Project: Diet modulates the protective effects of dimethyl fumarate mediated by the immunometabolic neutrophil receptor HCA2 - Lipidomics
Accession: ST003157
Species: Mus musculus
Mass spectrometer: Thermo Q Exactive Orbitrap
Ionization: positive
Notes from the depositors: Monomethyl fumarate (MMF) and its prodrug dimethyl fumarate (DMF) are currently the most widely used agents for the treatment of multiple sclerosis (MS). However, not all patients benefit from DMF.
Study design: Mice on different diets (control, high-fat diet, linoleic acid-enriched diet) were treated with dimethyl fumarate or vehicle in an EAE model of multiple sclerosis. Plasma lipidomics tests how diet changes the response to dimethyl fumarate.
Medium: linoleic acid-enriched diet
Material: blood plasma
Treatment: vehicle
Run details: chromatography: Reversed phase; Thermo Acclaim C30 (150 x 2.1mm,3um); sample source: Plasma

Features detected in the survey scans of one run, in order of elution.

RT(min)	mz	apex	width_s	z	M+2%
7.50	820.506	1.0e7	16	1	12
7.50	798.562	6.3e6	19	1	-
7.50	623.502	4.0e6	16	1	-
7.50	730.605	3.3e6	19	-	-
7.50	900.556	1.8e6	19	1	-
7.50	429.371	1.7e6	19	1	-
7.50	837.494	1.4e6	16	1	-
7.50	820.544	1.3e6	19	1	-
7.50	1143.294	1.1e6	16	2	-
7.50	1551.037	1.1e6	13	-	-
7.50	693.445	1.0e6	16	1	-
7.50	888.490	9.8e5	19	-	-
7.50	573.487	9.3e5	16	1	-
7.50	834.521	7.4e5	20	-	-
7.50	905.515	7.3e5	20	-	-
7.50	848.575	7.3e5	19	1	-
7.50	850.544	4.8e5	16	-	-
7.50	689.817	4.6e5	19	-	-
7.50	764.518	4.4e5	40	-	-
7.50	689.147	4.3e5	32	-	-
7.50	1450.065	3.4e5	19	-	-
7.50	828.607	3.3e5	50	-	-
7.57	1155.298	9.2e5	23	2	-
7.57	1577.061	7.4e5	26	-	-
7.57	445.366	3.8e5	35	-	-
7.62	792.552	9.5e6	17	1	-
7.62	880.582	8.5e6	23	1	15
7.62	721.584	8.3e6	17	1	9
7.62	1534.076	6.6e6	23	1	-
7.62	1486.082	5.0e6	14	1	44
7.62	1508.062	4.8e6	17	1	-
7.62	1558.078	4.6e6	24	1	-
7.62	756.481	3.3e6	26	1	-
7.62	794.509	2.6e6	20	1	-
7.62	824.577	2.4e6	29	1	-
7.62	756.496	2.4e6	20	-	-
7.62	1467.085	2.2e6	10	1	-
7.62	742.535	1.7e6	29	1	-
7.62	743.568	1.6e6	10	-	-
7.62	1249.735	1.6e6	13	1	-
7.62	1446.108	1.5e6	13	-	-
7.62	1228.756	1.4e6	10	-	-
7.62	814.534	1.2e6	13	1	-
7.62	1168.809	1.2e6	20	2	-
7.62	719.460	8.4e5	22	-	-
7.62	1244.780	8.2e5	13	-	-
7.62	523.471	7.1e5	33	-	-
7.62	1626.070	5.7e5	16	1	-
7.62	1180.307	5.7e5	29	2	-
7.62	779.033	4.9e5	24	-	-
7.62	1558.579	4.2e5	20	-	-
7.67	1584.094	8.7e6	16	1	-
7.67	846.521	6.5e6	30	1	-
7.67	1512.097	5.5e6	26	1	49
7.67	803.597	1.5e6	30	-	-
7.67	1518.108	1.2e6	13	-	-
7.67	1002.694	1.0e6	26	2	-
7.67	1571.082	7.7e5	23	-	-
7.67	814.591	6.4e5	13	-	-
7.67	815.598	6.1e5	20	-	-
7.67	1560.597	6.0e5	19	-	-
7.67	804.611	6.0e5	29	-	-
7.67	1546.075	5.8e5	33	-	-
7.67	649.517	5.4e5	16	-	-
7.67	836.492	5.2e5	13	-	-
7.67	1544.064	4.3e5	17	-	-
7.67	1215.310	4.3e5	19	-	-
7.73	1563.116	8.1e6	29	-	-
7.73	896.536	6.6e6	13	1	13
7.73	1634.112	4.8e6	13	1	64
7.73	1612.127	4.3e6	25	1	-
7.73	549.487	3.8e6	20	1	-
7.73	738.504	3.0e6	13	1	-
7.73	844.522	2.5e6	16	1	-
7.73	788.520	1.5e6	13	1	-
7.73	597.485	1.1e6	13	-	-
7.73	1206.323	1.1e6	16	2	-
7.73	1652.081	9.5e5	22	1	-
7.73	913.526	8.8e5	16	-	-
7.73	804.041	7.6e5	25	-	-
7.73	809.516	6.9e5	13	-	-
7.73	1232.335	6.5e5	20	-	-
7.73	964.522	6.1e5	13	-	-
7.73	762.564	5.9e5	25	-	-
7.73	831.497	5.9e5	16	-	-
7.78	692.521	6.5e6	19	1	-
7.78	734.576	4.5e6	14	1	-
7.78	554.513	3.5e6	14	-	-
7.78	1608.094	2.2e6	20	1	-
7.78	980.680	1.3e6	20	2	-
7.78	1193.314	9.2e5	20	2	-
7.78	714.505	9.1e5	33	-	-
7.78	1597.101	7.5e5	16	-	-
7.84	764.557	9.2e6	12	1	12
7.84	818.567	6.0e6	20	1	15
7.84	1615.072	2.9e6	13	1	-
7.84	741.551	2.1e6	13	-	-
7.84	1639.067	1.9e6	13	1	-
7.84	1660.039	1.5e6	12	1	81
7.84	958.665	1.2e6	25	2	-
7.84	1709.056	8.5e5	13	-	-
7.84	1593.085	5.3e5	16	-	-
7.89	881.513	1.0e7	13	1	13
7.89	859.530	8.6e6	13	1	18
7.89	774.563	4.4e6	16	1	-
7.89	903.497	3.8e6	13	-	-
7.89	750.564	2.5e6	16	1	-
7.89	740.521	1.6e6	23	-	-
7.89	1720.062	1.1e6	13	1	45
7.89	936.653	9.3e5	23	2	-
7.89	1578.088	5.7e5	16	1	-
7.94	1538.112	1.2e7	13	1	44
7.94	1560.094	6.3e6	20	1	-
7.94	1641.088	4.9e6	13	1	-
7.94	1610.108	3.8e6	20	1	-
7.94	1663.067	3.7e6	13	1	66
7.94	782.629	3.2e6	13	-	-
7.94	782.472	2.0e6	16	1	-
7.94	1207.833	1.9e6	17	1	-
7.94	1685.049	1.8e6	23	1	-
7.94	1182.322	1.6e6	17	2	-
7.94	805.053	1.4e6	17	-	-
7.94	715.574	1.4e6	20	-	-
7.94	841.617	1.2e6	16	1	-
7.94	738.541	1.1e6	17	1	-
7.94	1644.097	1.0e6	20	-	-
7.94	1767.055	7.4e5	20	-	-
7.94	1676.083	6.1e5	33	-	-
7.94	1698.060	5.9e5	26	-	-
7.94	1647.067	5.0e5	23	-	-
7.94	1237.807	4.2e5	27	-	-
8.00	902.574	1.0e7	13	1	18
8.00	872.537	8.6e6	25	1	16
8.00	907.529	3.9e6	16	1	13
8.00	820.524	3.6e6	20	1	-
8.00	1195.328	3.5e6	17	2	-
8.00	885.547	3.2e6	16	1	29
8.00	586.436	3.0e6	13	1	-
8.00	1638.150	2.1e6	14	1	-
8.00	1574.108	1.5e6	23	1	-
8.00	1711.070	1.5e6	17	1	79
8.00	1551.116	1.4e6	11	-	-
8.00	911.615	1.3e6	16	1	-
8.00	1654.094	1.2e6	20	1	-
8.00	745.480	9.4e5	16	-	-
8.00	790.572	9.1e5	13	-	-
8.00	828.605	8.4e5	16	1	-
8.00	1649.086	7.7e5	23	-	-
8.00	1229.320	7.6e5	23	-	-
8.00	1008.512	5.5e5	20	-	-
8.00	573.487	4.3e5	16	-	-
8.05	664.527	8.0e6	20	1	11
8.05	852.558	6.2e6	17	1	-
8.05	790.534	3.5e6	17	1	-
8.05	857.515	2.9e6	23	1	-
8.05	835.532	2.2e6	26	1	-
8.05	1288.962	2.2e6	10	1	-
8.05	1617.084	1.8e6	23	1	47
8.05	929.509	1.5e6	16	1	-
8.05	764.523	1.4e6	14	1	-
8.05	889.525	1.3e6	25	1	-
8.05	914.637	1.2e6	20	2	-
8.05	686.510	1.0e6	17	-	-
8.05	940.523	8.2e5	23	-	-
8.05	862.505	6.5e5	17	-	-
8.05	860.599	3.8e5	16	-	-
8.12	878.566	8.6e6	26	1	-
8.12	507.401	6.5e6	13	-	-
8.12	718.582	1.6e6	13	-	-
8.12	879.497	1.3e6	13	-	-
8.12	830.679	5.6e5	11	-	-
8.12	881.576	3.5e5	14	-	-
8.17	816.550	3.3e6	16	1	-
8.17	690.541	2.2e6	26	1	-
8.17	882.598	1.6e6	16	1	-
8.17	946.556	9.4e5	14	1	-
8.17	892.626	7.4e5	16	2	-
8.17	923.558	6.6e5	16	-	-
8.17	797.578	4.1e5	12	-	-
8.22	623.503	6.4e6	12	1	-
8.22	839.553	3.4e6	12	1	18
8.22	762.540	2.1e6	12	1	-
8.22	822.525	1.1e6	23	1	-
8.22	883.533	1.1e6	12	1	-
8.22	1650.060	3.6e5	12	-	-
8.27	766.535	1.2e7	12	1	-
8.27	846.521	9.0e6	15	1	12
8.27	1535.079	4.4e6	30	-	-
8.27	800.579	3.7e6	47	1	-
8.27	794.511	2.4e6	12	-	-
8.27	1500.098	1.9e6	12	1	-
8.27	834.525	1.8e6	9	-	-
8.27	863.510	1.3e6	12	1	-
8.27	1169.816	1.1e6	9	-	-
8.27	1602.069	9.0e5	16	1	-
8.27	792.042	6.3e5	25	-	-
8.27	1630.086	6.0e5	23	-	-
8.27	1626.064	5.8e5	12	-	-
8.27	815.601	5.5e5	12	-	-
8.32	896.534	4.0e6	24	1	-
